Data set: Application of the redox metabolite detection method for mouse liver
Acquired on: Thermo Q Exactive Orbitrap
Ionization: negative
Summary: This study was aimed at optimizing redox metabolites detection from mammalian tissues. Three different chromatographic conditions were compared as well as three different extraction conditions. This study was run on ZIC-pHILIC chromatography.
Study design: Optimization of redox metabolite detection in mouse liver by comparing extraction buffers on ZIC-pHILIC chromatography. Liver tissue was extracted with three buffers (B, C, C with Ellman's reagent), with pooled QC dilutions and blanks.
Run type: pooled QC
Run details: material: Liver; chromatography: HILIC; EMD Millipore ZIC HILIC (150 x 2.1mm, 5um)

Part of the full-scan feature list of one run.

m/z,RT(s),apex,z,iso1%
219.176,104,2.2e6,-,-
143.109,104,1.0e6,-,-
747.524,104,6.3e5,1,43
94.981,106,2.2e6,-,-
885.558,106,1.8e6,1,50
857.528,106,6.2e5,1,47
810.537,106,5.7e5,1,47
91.023,107,6.3e5,-,-
339.203,107,5.9e5,1,22
219.178,110,2.3e6,-,-
325.187,110,1.1e6,1,20
265.150,110,7.8e5,-,-
281.251,112,4.8e6,1,20
298.947,112,4.2e6,1,4
279.236,112,2.5e6,1,19
866.570,112,2.2e6,1,51
283.267,112,1.4e6,1,19
311.171,112,1.2e6,1,17
327.236,112,1.0e6,1,21
303.236,112,7.2e5,1,20
763.525,112,6.2e5,-,-
255.235,113,8.1e6,1,18
818.568,113,3.7e6,1,50
94.982,113,2.4e6,-,-
842.570,113,2.2e6,1,53
253.220,113,1.5e6,1,16
846.601,113,6.1e5,1,48
379.010,115,2.9e6,1,17
423.000,115,3.7e6,1,17
374.249,115,8.0e5,1,21
408.985,116,1.6e6,1,16
364.994,116,1.4e6,1,15
153.998,116,8.0e5,1,7
226.020,119,1.7e6,1,10
199.172,119,7.6e5,1,12
91.023,119,6.1e5,-,-
599.326,119,5.7e5,1,32
619.297,119,5.5e5,1,35
94.981,122,2.3e6,-,-
157.125,122,1.4e6,-,-
480.315,122,6.5e5,1,28
171.141,127,3.4e6,1,11
321.048,127,1.2e6,1,16
498.295,127,1.1e6,1,29
584.364,128,1.8e6,-,-
556.333,128,5.6e6,1,28
94.981,128,2.4e6,-,-
452.283,128,1.1e6,1,25
580.333,128,9.7e5,1,33
582.349,128,8.0e5,-,-
512.274,128,6.2e5,1,25
409.241,129,9.8e5,1,23
143.109,133,1.3e6,-,-
94.982,136,2.6e6,-,-
514.290,137,2.8e6,1,28
143.111,139,1.1e6,1,10
94.981,143,2.5e6,-,-
94.984,145,1.4e6,-,-
155.988,146,2.1e6,1,7
172.101,146,1.4e6,1,9
414.102,147,1.9e6,1,22
309.105,147,8.4e5,1,14
254.701,147,6.2e5,3,24
94.982,148,2.4e6,-,-
115.078,148,1.1e6,-,-
193.010,148,1.1e6,-,-
121.001,148,9.1e5,-,-
91.023,149,6.7e5,-,-
219.178,152,2.4e6,-,-
172.994,152,5.8e5,1,7
178.994,154,5.0e6,-,-
148.996,154,2.8e6,-,-
169.994,154,1.2e6,1,7
94.982,158,2.3e6,-,-
222.985,158,7.6e5,1,9
179.002,160,2.9e6,-,-
149.002,160,1.8e6,-,-
255.247,160,8.7e5,-,-
149.005,160,5.7e5,-,-
94.984,161,2.4e6,-,-
219.179,163,2.3e6,-,-
143.111,163,1.0e6,-,-
91.025,163,5.7e5,-,-
148.997,164,3.3e6,-,-
94.982,164,2.4e6,-,-
121.002,164,1.1e6,-,-
255.236,165,2.0e6,1,17
281.253,165,1.2e6,1,20
91.024,166,7.4e5,1,3
157.126,169,9.8e5,1,12
171.142,169,7.1e5,-,-
94.982,172,2.5e6,-,-
169.995,172,1.4e6,1,7
178.995,173,6.0e6,1,7
193.011,173,1.3e6,-,-
121.000,173,1.1e6,1,7
91.023,173,6.3e5,1,6
157.016,175,1.3e6,-,-
143.109,175,1.0e6,-,-
199.174,175,6.5e5,-,-
222.985,176,9.7e5,-,-
227.205,176,6.4e5,-,-
94.984,178,2.3e6,-,-
178.996,179,6.9e6,1,7
148.998,179,3.7e6,1,8
157.019,179,1.9e6,1,6
193.013,179,1.4e6,1,7
121.002,179,1.1e6,-,-
227.207,180,6.4e5,-,-
94.983,181,2.7e6,-,-
222.987,181,1.2e6,-,-
143.110,181,9.4e5,-,-
121.032,181,6.1e5,-,-
179.006,185,6.0e6,-,-
149.005,185,3.3e6,-,-
94.988,185,2.3e6,-,-
255.252,185,2.0e6,-,-
170.005,185,1.3e6,-,-
281.270,185,1.1e6,-,-
222.999,185,1.1e6,-,-
143.119,185,9.6e5,-,-
157.135,185,9.3e5,-,-
121.039,185,5.9e5,-,-
255.239,187,2.1e6,-,-
121.044,187,1.1e6,-,-
446.981,187,7.2e5,-,-
121.002,188,1.3e6,-,-
121.033,188,6.0e5,1,8
121.044,191,2.1e6,-,-
91.025,191,5.9e5,-,-
222.989,193,1.4e6,-,-
227.208,193,6.1e5,-,-
178.992,193,5.7e5,-,-
255.246,194,2.0e6,-,-
222.993,194,1.3e6,-,-
227.213,194,7.1e5,-,-
414.106,196,7.0e5,-,-
410.969,197,7.0e5,1,15
143.111,199,1.1e6,-,-
144.070,199,1.1e6,1,7
91.024,199,6.2e5,-,-
135.974,199,5.9e5,-,-
222.986,200,1.3e6,-,-
157.126,200,1.1e6,-,-
94.983,202,2.5e6,-,-
126.971,202,7.4e5,-,-
199.173,202,7.1e5,-,-
134.050,202,6.7e5,-,-
219.179,205,2.5e6,-,-
228.954,205,1.5e6,1,7
426.921,205,6.1e5,-,-
426.943,206,2.1e7,1,16
255.237,206,2.2e6,-,-
281.250,206,1.4e6,-,-
292.969,206,8.4e5,-,-
184.964,208,6.3e6,1,6
154.965,208,2.3e6,1,8
122.992,208,1.2e6,-,-
107.992,208,6.8e5,-,-
91.023,208,5.7e5,-,-
138.987,209,5.3e6,-,-
91.023,210,7.1e5,-,-
153.994,213,9.7e5,-,-
143.109,215,1.2e6,-,-
138.987,216,4.0e7,-,-
152.990,216,2.2e7,-,-
153.998,216,1.9e7,-,-
169.993,216,1.3e7,-,-
122.992,216,5.1e6,-,-
110.992,216,4.5e6,-,-
94.982,216,2.7e6,-,-
140.983,216,1.9e6,-,-
138.021,216,1.7e6,-,-
107.992,216,1.4e6,-,-
154.986,216,1.1e6,-,-
124.995,216,7.6e5,-,-
197.989,218,1.7e7,-,-
135.988,218,5.6e5,-,-
394.995,219,5.0e6,-,-
394.943,219,3.0e6,1,13
229.989,219,3.9e7,-,-
259.980,219,3.6e7,-,-
257.996,219,7.0e6,1,13
257.970,219,4.3e6,-,-
258.010,219,1.3e6,-,-
233.984,219,1.3e6,-,-
395.019,219,7.9e5,-,-
139.991,221,4.3e6,-,-
198.993,221,1.6e6,-,-
227.205,221,9.1e5,-,-
121.031,221,6.2e5,-,-
185.012,222,2.9e6,-,-
155.002,222,2.0e6,-,-
217.990,222,1.5e6,-,-
257.978,224,3.8e7,-,-
229.984,224,4.1e6,-,-
233.984,224,1.5e6,-,-
171.142,224,8.2e5,-,-
138.988,225,1.1e8,-,-
257.997,225,1.4e7,-,-
